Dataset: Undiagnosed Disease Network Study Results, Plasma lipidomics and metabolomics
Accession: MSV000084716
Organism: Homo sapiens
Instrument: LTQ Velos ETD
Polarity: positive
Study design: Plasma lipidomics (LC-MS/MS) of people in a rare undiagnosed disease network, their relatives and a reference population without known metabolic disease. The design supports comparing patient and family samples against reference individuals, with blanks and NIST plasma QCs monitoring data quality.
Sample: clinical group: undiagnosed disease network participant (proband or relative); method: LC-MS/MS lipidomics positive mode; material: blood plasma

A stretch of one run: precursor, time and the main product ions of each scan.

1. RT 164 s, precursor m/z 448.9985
{"data": [[104.9922,273],[120.9662,579],[128.9536,81],[144.9850,91],[186.9953,448],[202.9694,999],[203.1740,167],[226.9880,197],[268.9986,66],[284.9719,173],[285.1771,129],[393.0882,59]]}

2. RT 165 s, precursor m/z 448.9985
{"data": [[269.0260,61],[284.9243,999],[367.0407,543],[390.9420,408],[393.0778,113],[404.9403,216]]}

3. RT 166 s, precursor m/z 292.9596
{"data": [[128.8553,999],[211.1379,164],[215.0319,104],[237.0720,61],[261.0914,100],[275.1281,148]]}

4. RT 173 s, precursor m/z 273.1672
{"data": [[110.0668,57],[123.0646,101],[133.0852,109],[135.1609,49],[183.0416,50],[190.0731,60],[198.1845,132],[201.0680,56],[203.2200,92],[207.1546,87],[211.0272,61],[213.0979,111],[227.1185,231],[236.9921,43],[241.0210,156],[245.2315,187],[255.1585,999],[256.0397,146]]}

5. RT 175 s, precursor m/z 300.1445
{"data": [[168.0929,46],[241.2547,364],[254.2110,49],[255.2346,74],[259.1783,141],[265.2050,79],[277.1380,162],[282.2820,210],[283.1559,999]]}

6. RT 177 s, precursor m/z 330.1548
{"data": [[144.9495,121],[186.0118,379],[186.9727,90],[207.1723,999],[244.8556,56],[253.2210,55],[255.1895,78],[268.1487,63],[269.9815,110],[271.0651,96],[272.2174,214],[285.7771,65],[289.0396,66],[302.8659,301],[311.3200,158],[312.2435,246],[313.1259,167],[320.8941,127]]}

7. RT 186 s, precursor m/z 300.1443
{"data": [[165.1503,68],[168.0706,58],[185.0055,79],[200.1272,54],[205.2578,51],[213.1562,55],[239.2765,42],[240.1136,66],[244.1316,78],[255.2663,82],[256.2958,96],[259.1548,66],[268.1754,68],[273.9267,40],[277.0921,73],[282.2263,503],[283.1794,999]]}

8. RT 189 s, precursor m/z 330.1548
{"data": [[123.9693,67],[133.0422,71],[145.1572,118],[165.0809,79],[186.0354,397],[207.0848,999],[255.0734,76],[268.1961,64],[269.3150,87],[270.2060,86],[271.1925,63],[297.1733,186],[298.1852,377],[302.7840,306],[311.2757,68],[312.2206,302],[313.1612,201],[320.9084,179]]}

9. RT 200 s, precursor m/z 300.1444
{"data": [[98.9603,85],[148.9064,78],[169.1462,87],[177.0938,151],[214.1622,79],[218.1748,83],[232.1558,100],[240.1299,235],[253.2116,86],[256.0529,73],[259.9293,145],[264.2391,86],[267.2812,117],[268.1386,167],[272.1753,125],[273.2088,111],[282.0423,750],[283.0846,999]]}

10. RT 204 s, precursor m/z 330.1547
{"data": [[145.0458,81],[165.0922,62],[186.0873,450],[207.0519,999],[244.9813,70],[256.2041,71],[258.1276,76],[268.1889,78],[269.1474,88],[270.1719,266],[271.1437,92],[272.0212,133],[298.1082,100],[302.9171,356],[311.2788,117],[312.2086,193],[313.1683,154],[320.8770,144]]}

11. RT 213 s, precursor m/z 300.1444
{"data": [[86.0685,297],[106.0590,100],[125.0422,99],[153.1071,70],[167.9961,72],[169.9976,88],[198.8971,69],[207.0697,85],[208.1686,108],[215.1158,83],[232.1733,62],[239.1691,65],[241.0443,269],[254.1619,270],[257.9851,306],[268.2074,98],[282.1089,999],[283.0973,779]]}

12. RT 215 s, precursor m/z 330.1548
{"data": [[85.0772,101],[144.8518,104],[165.1059,54],[186.0084,250],[187.1634,63],[207.0758,817],[237.1974,41],[245.0417,40],[271.1726,999],[272.1798,72],[289.3550,63],[302.9998,215],[312.3144,170],[313.1903,254],[320.7693,75]]}

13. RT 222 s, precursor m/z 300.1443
{"data": [[98.9296,42],[111.0953,93],[137.9328,51],[168.0144,427],[194.0887,46],[195.1765,127],[199.8605,147],[208.9755,118],[228.1205,57],[240.0658,119],[254.1556,119],[255.2920,149],[258.0555,128],[265.1447,266],[269.2160,94],[282.1348,705],[283.1862,999],[284.8896,67]]}

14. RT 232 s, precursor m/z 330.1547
{"data": [[145.1832,117],[169.1194,46],[174.9674,48],[186.0395,342],[207.1048,999],[223.1939,42],[251.0746,58],[252.1232,57],[253.1603,64],[253.9403,56],[268.3157,88],[270.2784,65],[271.2208,117],[302.8215,252],[311.2872,90],[312.3139,166],[313.3015,110],[321.0078,65]]}

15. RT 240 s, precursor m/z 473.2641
{"data": [[279.1069,79],[343.2363,132],[357.2074,138],[369.2375,100],[387.1352,88],[388.3361,138],[409.2313,91],[413.3350,214],[415.1958,360],[417.2949,153],[431.8562,194],[437.4431,181],[445.4977,109],[446.7989,119],[449.8285,183],[454.2289,228],[455.2694,999],[456.2235,156]]}

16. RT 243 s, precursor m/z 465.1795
{"data": [[331.0695,51],[387.1123,645],[409.0406,825],[433.0764,999],[447.2458,45]]}

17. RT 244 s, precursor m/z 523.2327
{"data": [[175.1301,56],[251.2486,71],[293.2491,60],[306.8676,81],[348.3803,75],[349.2858,75],[438.1993,62],[463.2832,231],[465.0748,999],[477.5557,79],[482.0208,184],[486.1671,70],[487.2616,94],[491.2596,65],[495.9855,108],[496.9082,113],[505.0623,394],[506.0751,136]]}

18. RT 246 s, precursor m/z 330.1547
{"data": [[144.8640,157],[165.1275,55],[186.0014,318],[186.9731,44],[207.0486,999],[256.9997,110],[258.1485,98],[268.2711,356],[270.1144,46],[272.2706,61],[294.0621,41],[295.2695,74],[302.9238,137],[311.2561,110],[312.1913,117],[313.1388,559],[320.9994,101]]}

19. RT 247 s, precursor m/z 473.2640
{"data": [[171.8118,214],[172.1325,244],[173.0739,274],[357.1468,686],[409.1766,999],[431.8462,588],[449.8517,796],[462.5477,229]]}

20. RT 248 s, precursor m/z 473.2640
{"data": [[285.0632,234],[325.3147,227],[331.2679,221],[357.1462,535],[371.1582,267],[388.0978,395],[409.1755,407],[413.1411,831],[415.1913,999],[417.1422,571],[427.3560,403],[431.8680,496],[437.2608,684],[445.9085,226],[449.7997,490],[454.4592,324],[455.3956,730],[464.7689,335]]}

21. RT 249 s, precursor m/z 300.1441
{"data": [[168.1463,88],[202.1873,57],[209.9202,41],[214.8922,52],[239.1877,82],[240.1031,44],[241.9068,40],[263.8498,47],[265.1455,56],[272.8248,70],[282.2508,152],[283.0747,999]]}

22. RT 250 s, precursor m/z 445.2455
{"data": [[138.9934,43],[179.0356,238],[267.9687,51],[316.8580,188],[326.8539,89],[356.9008,773],[387.7798,66],[405.7909,999],[415.7862,468],[421.7711,80],[427.3210,53],[445.2438,547]]}

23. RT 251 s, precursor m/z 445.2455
{"data": [[123.0909,50],[179.1419,62],[255.3106,44],[271.2699,108],[299.2364,53],[341.1105,94],[357.0027,154],[371.2219,58],[385.1783,192],[387.2518,110],[391.3085,71],[399.3093,110],[409.2147,163],[418.7426,90],[427.2135,999],[428.1433,168],[429.0414,579],[436.8131,236]]}

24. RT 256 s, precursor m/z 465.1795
{"data": [[331.0554,51],[387.0748,597],[409.0562,739],[433.0605,999]]}

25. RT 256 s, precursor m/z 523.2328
{"data": [[355.2584,42],[463.2932,106],[464.1813,56],[465.1353,999],[481.4134,82],[482.0876,41],[486.4297,42],[504.4894,54],[505.2546,209]]}

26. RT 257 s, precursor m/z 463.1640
{"data": [[275.0080,116],[351.0394,163],[407.1021,999],[463.1644,377]]}

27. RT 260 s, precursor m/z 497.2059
{"data": [[196.9645,113],[370.1001,53],[401.1076,452],[419.1036,999],[439.0525,74],[440.0557,301],[441.0254,139],[447.0675,237],[465.0829,515],[479.0885,258]]}

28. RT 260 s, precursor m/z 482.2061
{"data": [[105.0114,297],[157.0817,273],[167.2155,283],[184.8252,291],[185.8999,286],[228.9103,328],[243.2036,257],[260.8838,306],[267.9164,325],[319.7902,297],[339.2499,964],[348.9564,276],[409.1179,866],[465.1769,999],[471.3281,284],[482.2054,980]]}

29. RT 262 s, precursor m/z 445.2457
{"data": [[93.9838,56],[128.0315,56],[138.9924,111],[142.1438,58],[145.1042,81],[154.1240,56],[156.9195,55],[179.0353,224],[231.8449,59],[267.9677,115],[300.1433,108],[316.8571,314],[326.8552,231],[356.9008,719],[387.7755,137],[405.7906,999],[415.7865,348],[445.2447,363]]}

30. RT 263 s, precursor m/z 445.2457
{"data": [[179.0265,83],[313.2361,114],[325.1389,216],[341.0135,85],[343.2512,106],[357.1984,122],[373.1807,166],[382.1573,89],[387.2203,158],[403.8732,135],[407.3504,146],[409.3187,190],[410.3094,82],[417.7290,156],[427.4032,809],[428.4501,316],[429.1402,999],[436.8820,162]]}

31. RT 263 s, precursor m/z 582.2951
{"data": [[121.1573,75],[182.0778,85],[382.8243,94],[415.7737,484],[425.7721,165],[439.1290,240],[469.8784,87],[495.1891,999],[514.7693,123],[532.7804,198]]}

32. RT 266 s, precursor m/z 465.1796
{"data": [[331.1288,52],[387.1723,640],[408.2021,41],[409.1072,401],[433.1281,999]]}

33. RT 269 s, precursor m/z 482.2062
{"data": [[90.1000,219],[132.0055,186],[133.9654,198],[160.8909,248],[179.1785,216],[188.0136,229],[312.0311,193],[339.2495,999],[391.2606,235],[398.3337,191],[446.6935,247]]}

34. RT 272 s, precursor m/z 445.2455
{"data": [[149.0260,93],[165.0739,94],[187.1043,75],[195.1311,138],[271.1695,146],[285.2458,113],[315.1094,85],[341.1392,197],[342.9940,99],[360.0103,100],[382.2414,118],[399.2495,142],[403.9557,183],[425.4134,75],[427.2351,999],[428.2546,155],[429.0713,560],[436.8205,107]]}

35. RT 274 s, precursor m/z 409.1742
{"data": [[117.0799,115],[175.1916,99],[221.2345,75],[233.2304,82],[244.9309,176],[247.1712,70],[309.2101,80],[331.1861,320],[351.3242,115],[353.0548,264],[363.0672,98],[366.7602,106],[367.7383,89],[373.3302,297],[377.1409,645],[381.4097,76],[391.3334,999],[392.3102,96]]}

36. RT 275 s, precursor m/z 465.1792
{"data": [[331.0280,53],[387.0891,646],[409.0145,999],[433.0602,945],[447.1694,117]]}

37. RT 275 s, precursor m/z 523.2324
{"data": [[143.1868,63],[161.0145,60],[169.0891,61],[212.9581,61],[224.0213,64],[229.9247,188],[231.9215,110],[268.9581,56],[317.3104,84],[338.9092,196],[354.9232,189],[355.2177,91],[355.9285,126],[356.9208,999],[366.9174,263],[399.6590,70],[409.7863,69],[493.3192,66]]}

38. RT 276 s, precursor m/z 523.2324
{"data": [[253.1201,110],[279.2306,63],[335.1688,61],[343.3385,72],[348.3646,196],[355.2382,164],[401.3049,64],[438.0015,69],[449.4270,107],[463.1696,294],[465.1938,999],[478.9495,102],[481.0740,62],[481.8938,224],[485.2780,108],[487.4164,67],[504.6544,329],[505.4566,551]]}

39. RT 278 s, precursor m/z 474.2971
{"data": [[387.1869,999],[398.1735,67],[411.7130,47],[427.6676,62],[432.0154,50],[432.7757,41],[438.2341,115],[439.1722,62],[455.2545,273],[456.2959,204],[457.1653,130]]}

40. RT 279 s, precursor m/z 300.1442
{"data": [[106.0206,101],[127.8511,73],[168.0569,201],[193.7976,283],[199.0744,84],[200.1426,201],[211.1587,95],[219.0974,155],[240.1924,247],[241.0466,123],[242.1820,90],[242.9821,84],[253.3119,61],[258.0691,123],[265.1938,77],[266.1102,60],[282.3206,711],[283.1151,999]]}

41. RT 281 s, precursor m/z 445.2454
{"data": [[131.0349,313],[181.0408,133],[191.1137,170],[246.1079,458],[315.1942,295],[330.9897,643],[373.2561,172],[382.3625,260],[385.1894,472],[386.7969,400],[389.2325,172],[399.3396,130],[410.3527,390],[427.1194,620],[429.1179,999],[430.4600,130],[431.1825,262],[436.8409,282]]}

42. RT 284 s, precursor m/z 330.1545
{"data": [[145.1594,76],[185.9182,538],[207.1450,999],[231.1389,53],[255.1964,80],[258.1174,103],[267.2735,56],[269.2707,112],[270.0645,76],[271.2515,97],[272.2622,202],[284.2179,69],[298.0637,51],[302.7862,178],[311.2622,127],[312.2814,125],[313.1689,355],[320.8299,49]]}

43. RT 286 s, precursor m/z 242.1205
{"data": [[57.9208,100],[97.0913,115],[106.0617,409],[108.1062,174],[150.1791,106],[158.9903,136],[172.1998,198],[182.1123,474],[183.0435,374],[184.1327,153],[189.1851,86],[197.2103,128],[199.8380,406],[200.8400,551],[205.2143,451],[207.2535,167],[225.2265,999],[234.0789,72]]}

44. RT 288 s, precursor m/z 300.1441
{"data": [[123.9264,44],[166.1028,82],[169.1456,66],[182.0498,73],[194.1434,86],[200.1035,59],[210.1820,75],[242.2079,112],[259.1602,41],[264.2512,44],[265.1869,53],[272.3279,91],[282.1884,410],[283.1877,999]]}

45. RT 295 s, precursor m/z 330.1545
{"data": [[124.0428,50],[145.0293,118],[171.9327,44],[185.9254,356],[197.0160,49],[206.2159,54],[207.0513,999],[244.9596,75],[258.1118,104],[268.1861,362],[269.2253,204],[272.0851,135],[284.0618,40],[294.9734,57],[302.8336,150],[311.2244,101],[312.2373,146],[313.1550,191]]}

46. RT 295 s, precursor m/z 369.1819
{"data": [[257.0571,62],[277.9522,91],[279.9505,196],[300.8444,76],[313.1200,544],[318.8563,999],[319.8585,46],[328.8524,445],[338.8361,140],[345.9111,42],[369.1836,66]]}

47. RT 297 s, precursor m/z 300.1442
{"data": [[127.9525,48],[136.0006,67],[158.9735,45],[163.2068,52],[237.1297,63],[239.9638,47],[240.9878,85],[243.9641,81],[254.2254,219],[255.0281,45],[257.9905,117],[258.9027,80],[270.0519,64],[272.2621,70],[272.9279,107],[278.8666,74],[282.1194,291],[283.1236,999]]}

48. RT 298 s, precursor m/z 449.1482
{"data": [[147.1169,43],[179.0352,54],[181.0336,40],[260.9924,373],[337.0237,306],[358.8985,159],[360.8971,134],[393.0863,999],[409.7870,389],[419.7826,182],[449.1478,998]]}

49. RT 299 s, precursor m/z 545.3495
{"data": [[96.0805,999],[97.0838,292],[189.0197,59],[227.9255,191],[237.9052,44],[237.9241,54],[277.9521,181],[371.1644,45],[405.7896,51],[415.7836,40],[494.7236,46],[504.7149,49]]}

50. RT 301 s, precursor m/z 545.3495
{"data": [[347.1527,274],[393.1312,303],[449.1136,251],[450.0538,201],[459.2360,236],[460.0502,305],[485.1112,748],[486.2433,292],[487.1687,847],[489.1592,221],[508.0605,218],[509.1505,751],[517.8032,408],[518.7580,305],[527.2294,999],[528.2575,342],[533.3196,228],[536.5836,292]]}

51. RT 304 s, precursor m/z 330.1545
{"data": [[124.0259,44],[144.9843,116],[175.0689,55],[186.0878,377],[187.1940,56],[207.0684,999],[240.2547,51],[258.2101,81],[268.2176,452],[269.2066,260],[272.1453,172],[284.2547,46],[295.2007,92],[302.7988,161],[311.2483,184],[312.1346,247],[313.1378,415],[320.9057,100]]}

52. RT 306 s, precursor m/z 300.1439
{"data": [[80.9953,62],[153.0337,60],[154.0547,166],[167.9461,162],[200.2007,133],[212.1084,55],[214.8585,65],[231.0880,94],[240.0882,61],[244.0248,102],[250.0566,94],[255.2587,69],[259.0929,108],[265.2602,97],[270.9261,52],[272.2006,212],[282.2579,999],[283.0848,878]]}

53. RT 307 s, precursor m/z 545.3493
{"data": [[277.8669,330],[325.0843,217],[371.2046,270],[429.2009,209],[445.1295,222],[450.1200,432],[451.1259,281],[460.1061,386],[485.1713,542],[486.9980,880],[511.0482,267],[518.0048,439],[518.8503,349],[526.6213,720],[527.2596,999],[528.1424,275],[533.2288,255],[536.7685,263]]}

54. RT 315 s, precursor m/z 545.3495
{"data": [[291.1683,82],[298.1647,82],[366.2313,136],[373.7636,111],[377.2861,83],[421.9632,140],[438.5276,112],[459.4530,181],[460.0600,109],[485.3526,224],[486.7445,186],[487.3573,126],[498.5448,114],[518.0095,116],[518.7944,187],[527.2742,999],[528.2434,179],[536.4742,182]]}

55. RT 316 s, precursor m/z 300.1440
{"data": [[97.0331,128],[102.1007,188],[105.9462,125],[116.0829,72],[137.0586,48],[164.9980,43],[168.0747,90],[176.0771,75],[215.1288,256],[240.1938,175],[242.0874,125],[254.2028,165],[258.2838,176],[268.1208,108],[281.2758,161],[282.3318,623],[283.1978,999],[283.9915,110]]}

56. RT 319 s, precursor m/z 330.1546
{"data": [[124.0150,52],[145.0174,58],[185.9604,334],[206.1381,41],[207.0685,999],[215.1826,42],[256.1299,64],[258.1517,97],[268.2764,436],[269.2151,99],[270.1014,110],[272.1699,99],[288.0701,52],[295.1505,48],[302.7550,185],[311.1856,99],[312.1431,157],[313.1631,251]]}

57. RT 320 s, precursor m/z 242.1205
{"data": [[88.1038,94],[125.9877,76],[128.1253,60],[142.0138,96],[159.1578,88],[165.0503,76],[182.1114,591],[183.1102,319],[186.1772,87],[196.0676,107],[197.1589,111],[199.0895,111],[200.0916,253],[200.9212,289],[214.2214,68],[223.2805,290],[224.1925,999],[225.1578,100]]}

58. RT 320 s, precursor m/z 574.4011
{"data": [[138.9929,43],[306.0333,99],[308.0314,50],[318.8556,91],[328.8520,44],[389.7769,110],[405.7905,105],[407.7888,999],[415.7853,44],[417.7846,499],[483.8982,93],[485.8970,201],[516.7752,79],[534.7860,138]]}

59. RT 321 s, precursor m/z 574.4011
{"data": [[306.0792,115],[443.2249,120],[457.2607,120],[487.1519,179],[489.2870,163],[513.8240,135],[515.3161,266],[516.4464,119],[529.7979,149],[532.9196,157],[536.2864,111],[538.4197,174],[539.3544,360],[555.4930,266],[556.3870,999],[557.3741,609],[565.0687,208],[566.0989,138]]}

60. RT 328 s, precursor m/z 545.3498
{"data": [[121.0691,286],[255.1521,170],[269.1351,187],[278.0357,306],[283.1966,337],[305.3610,184],[451.0813,232],[460.2032,274],[463.4318,175],[468.3769,276],[469.5340,182],[485.2612,487],[487.3864,290],[502.0777,169],[506.9815,258],[517.9260,248],[527.4072,999],[528.4122,329]]}

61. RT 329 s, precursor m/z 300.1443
{"data": [[85.0906,54],[127.9283,126],[155.0027,55],[156.9445,41],[168.0328,193],[188.1402,70],[209.1634,113],[221.0194,67],[227.1046,86],[232.1198,133],[240.1981,378],[243.2081,77],[248.9926,76],[258.0261,135],[258.9108,194],[282.2467,414],[283.1763,999]]}

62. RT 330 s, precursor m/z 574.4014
{"data": [[138.9931,122],[306.0320,147],[316.8586,124],[318.8564,220],[326.8533,41],[328.8523,91],[377.7434,97],[389.7791,80],[392.4656,42],[405.7962,88],[407.7892,999],[417.7855,449],[483.9004,60],[485.8974,199],[498.7680,45],[516.7701,56],[534.7845,122]]}

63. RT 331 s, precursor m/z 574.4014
{"data": [[306.1332,161],[431.2435,137],[440.5298,97],[459.2804,144],[470.9876,100],[481.8877,182],[487.2676,271],[489.5164,107],[510.9572,101],[514.1473,96],[516.7955,109],[530.2126,114],[538.3088,189],[539.2892,204],[547.4237,395],[555.3411,374],[556.4459,999],[557.3173,386]]}

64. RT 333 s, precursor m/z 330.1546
{"data": [[73.0889,49],[118.8878,53],[123.1129,49],[145.1082,62],[183.1704,58],[186.0005,344],[207.1549,999],[268.3293,573],[269.2595,203],[270.1696,95],[271.0618,74],[272.2098,48],[288.2415,55],[302.9435,175],[311.3834,112],[312.3169,294],[313.2976,169],[320.9901,51]]}

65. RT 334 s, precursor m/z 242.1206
{"data": [[125.0674,42],[140.0727,46],[151.1864,99],[166.1093,122],[182.0976,582],[183.0023,152],[184.0719,76],[185.9077,160],[201.0201,117],[214.1927,96],[223.2075,50],[224.1857,999],[225.2687,403]]}

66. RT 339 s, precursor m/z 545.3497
{"data": [[184.1122,97],[199.1460,90],[208.1620,101],[224.9170,69],[357.2252,82],[405.2698,80],[440.2199,66],[445.1776,105],[457.2779,73],[459.4029,74],[460.2347,80],[487.4091,96],[501.0151,181],[503.0092,105],[527.3911,999],[528.4996,93],[531.5717,72],[532.5553,89]]}

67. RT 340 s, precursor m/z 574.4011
{"data": [[138.9925,118],[231.2434,46],[306.0322,71],[308.0322,58],[316.8571,98],[318.8563,213],[328.8490,101],[375.1653,64],[405.7911,107],[407.7892,999],[414.8846,49],[417.7858,455],[483.8989,65],[485.8959,169],[488.6991,41],[515.2256,47],[534.7838,86],[571.7054,44]]}

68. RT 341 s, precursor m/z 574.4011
{"data": [[299.0703,133],[444.3859,171],[460.0404,178],[487.0708,426],[488.7083,246],[504.0271,219],[514.2454,142],[515.2842,139],[516.0785,177],[531.7742,133],[538.1472,196],[539.1970,144],[547.5565,350],[555.2891,377],[556.3127,999],[557.2226,196],[565.6536,141],[574.4033,601]]}

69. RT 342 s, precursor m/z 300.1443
{"data": [[96.1256,57],[139.9396,104],[144.0933,89],[160.8770,48],[167.8858,55],[176.0065,70],[189.9263,125],[198.1332,43],[200.0456,46],[202.0163,71],[212.1819,153],[240.1111,191],[243.2583,46],[247.1966,193],[257.8349,41],[265.1813,149],[282.1470,428],[283.1815,999]]}

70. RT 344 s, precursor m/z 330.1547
{"data": [[165.0964,55],[186.0096,396],[207.1308,999],[230.0819,45],[255.2751,45],[258.1287,100],[268.2569,514],[269.2823,229],[270.1894,151],[272.1572,107],[294.1558,52],[298.2737,62],[302.8246,115],[311.2633,109],[312.2891,210],[313.1952,333],[320.8614,54]]}

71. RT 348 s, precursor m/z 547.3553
{"data": [[133.0853,191],[138.9928,202],[189.0193,227],[209.9115,98],[227.9257,999],[229.9234,499],[237.9230,276],[239.9220,220],[249.9041,109],[277.9523,731],[279.9505,455],[319.1150,112],[332.0184,101],[407.7870,327],[417.7832,135],[457.8158,317],[496.7209,473],[506.7136,185]]}

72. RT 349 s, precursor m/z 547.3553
{"data": [[267.1025,78],[280.1600,76],[351.3540,70],[435.3249,81],[463.1029,82],[473.3391,82],[487.3228,294],[488.2151,98],[489.2674,139],[491.0536,93],[493.3922,69],[503.2420,74],[512.2973,105],[524.8932,62],[528.3298,111],[529.4926,772],[530.4258,999],[538.6517,269]]}

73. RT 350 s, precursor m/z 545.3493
{"data": [[187.1130,252],[299.2944,112],[405.4620,406],[412.8710,102],[429.3505,421],[433.2118,242],[450.3697,121],[471.3684,134],[485.1635,220],[487.0497,204],[489.4358,130],[503.7573,154],[508.0176,122],[509.2719,141],[518.8707,105],[526.3449,523],[527.3284,999],[528.4907,358]]}

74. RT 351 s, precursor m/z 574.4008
{"data": [[91.9958,94],[132.0133,141],[138.9931,126],[169.8755,102],[172.1374,98],[177.1157,97],[243.0576,102],[254.7310,118],[293.2058,105],[318.8559,144],[407.7878,999],[417.7856,512],[439.8270,99],[455.1854,129],[485.8992,152],[496.8359,108],[513.9680,110],[516.7686,124]]}
